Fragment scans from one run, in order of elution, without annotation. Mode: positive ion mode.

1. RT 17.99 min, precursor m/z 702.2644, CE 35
230.7535; 284
230.7715; 258
256.9093; 276
315.7229; 999
334.8271; 390
334.8578; 846
361.9840; 365
362.0979; 274
381.0470; 275
381.1236; 387
414.7155; 640
455.2271; 260
489.4960; 325
489.7552; 307
502.2806; 927
581.5096; 405
605.0742; 419
605.1931; 296
644.4546; 363
662.1193; 360
662.3049; 431
662.3833; 402
699.0576; 330

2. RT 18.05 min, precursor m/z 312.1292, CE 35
75.0518; 32
182.9984; 46
183.0864; 999
263.3034; 33
270.9781; 82

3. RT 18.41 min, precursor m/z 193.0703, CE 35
52.9729; 171
62.9649; 180
62.9683; 165
62.9698; 127
67.9022; 154
67.9040; 159
67.9053; 154
68.0445; 158
68.0464; 305
69.0966; 138
69.0988; 213
75.9369; 164
89.8592; 146
89.8721; 160
89.9838; 188
93.0008; 145
93.0120; 218
93.0309; 169
93.0339; 166
106.8781; 209
106.8916; 137
146.0601; 999
173.9944; 153

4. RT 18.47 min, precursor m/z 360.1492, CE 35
95.9049; 381
197.8198; 460
202.0855; 396
270.9476; 420
271.0512; 351
278.2894; 465
278.3355; 411
278.3475; 389
281.7810; 391
282.9967; 434
288.0051; 415
290.8035; 991
303.2487; 808
307.0704; 446
307.1794; 356
325.1140; 999

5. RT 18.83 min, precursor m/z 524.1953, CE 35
165.0545; 90
182.0813; 999
315.7316; 31
344.1339; 64
362.1443; 64

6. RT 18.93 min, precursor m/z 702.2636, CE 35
235.9043; 333
287.1852; 375
289.3412; 377
294.0334; 349
295.0306; 485
295.1599; 415
380.9205; 319
381.0494; 999
381.0869; 625
480.3155; 324
480.4020; 448
533.4089; 403
581.5745; 775
589.3043; 380
589.3473; 378
615.5021; 491
615.8227; 631
624.1191; 462
624.2039; 357
624.3438; 402

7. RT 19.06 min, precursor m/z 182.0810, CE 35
136.0756; 144
165.0545; 999

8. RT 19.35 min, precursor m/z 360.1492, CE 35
88.8758; 441
92.0998; 999
105.0955; 465
195.2257; 491
273.2358; 486
284.2231; 471

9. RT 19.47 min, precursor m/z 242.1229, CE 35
56.9555; 44
81.1136; 67
94.9996; 48
121.0004; 50
122.8835; 64
142.9937; 71
144.0913; 53
144.1023; 82
144.1495; 45
170.8067; 51
188.8743; 59
196.0606; 301
196.0749; 46
196.0970; 999
196.1246; 50
197.1005; 152
200.8120; 57
200.8336; 72
221.0369; 98
222.2350; 47
222.2747; 54
224.0558; 278
224.0768; 193
224.0910; 77
224.1140; 60

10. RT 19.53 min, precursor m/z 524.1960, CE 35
140.9191; 335
140.9404; 281
140.9423; 300
175.0397; 402
182.0818; 743
183.0847; 624
208.8664; 404
215.8433; 386
215.8717; 459
271.7106; 400
271.8044; 352
271.8117; 341
288.0849; 288
390.3350; 471
390.4279; 283
409.2622; 708
413.0995; 493
468.2834; 424
468.3668; 581
475.2220; 305
475.2773; 300
475.4712; 314
477.3439; 481
502.2818; 999
505.8499; 362
506.1072; 312

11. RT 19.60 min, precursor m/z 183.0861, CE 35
54.0385; 52
65.9314; 40
73.0767; 39
73.0782; 40
74.9186; 44
74.9252; 44
77.0816; 41
85.9574; 45
85.9805; 46
85.9849; 46
93.9998; 44
109.0536; 81
123.0137; 55
123.0260; 75
131.1132; 58
137.0791; 145
138.9717; 90
156.0812; 51
156.0861; 59
162.9391; 53
162.9791; 41
165.0545; 159
166.0207; 42
166.0296; 49
166.0581; 999
166.8528; 44
172.1522; 50
172.1758; 40

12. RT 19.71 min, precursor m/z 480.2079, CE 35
162.1413; 41
165.0548; 111
182.0814; 999
191.1399; 32
268.2743; 31
315.6838; 34
357.0968; 53
381.0469; 65
458.4384; 31
462.0122; 34

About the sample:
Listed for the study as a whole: Petroselinum crispum, blank sample
MS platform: LTQ-FT (Thermo Fisher Scientific)
Run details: treatment: greenhouse grown; cultivar: Paramount; tissue: shoot
Data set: LC-MS analysis of parsley
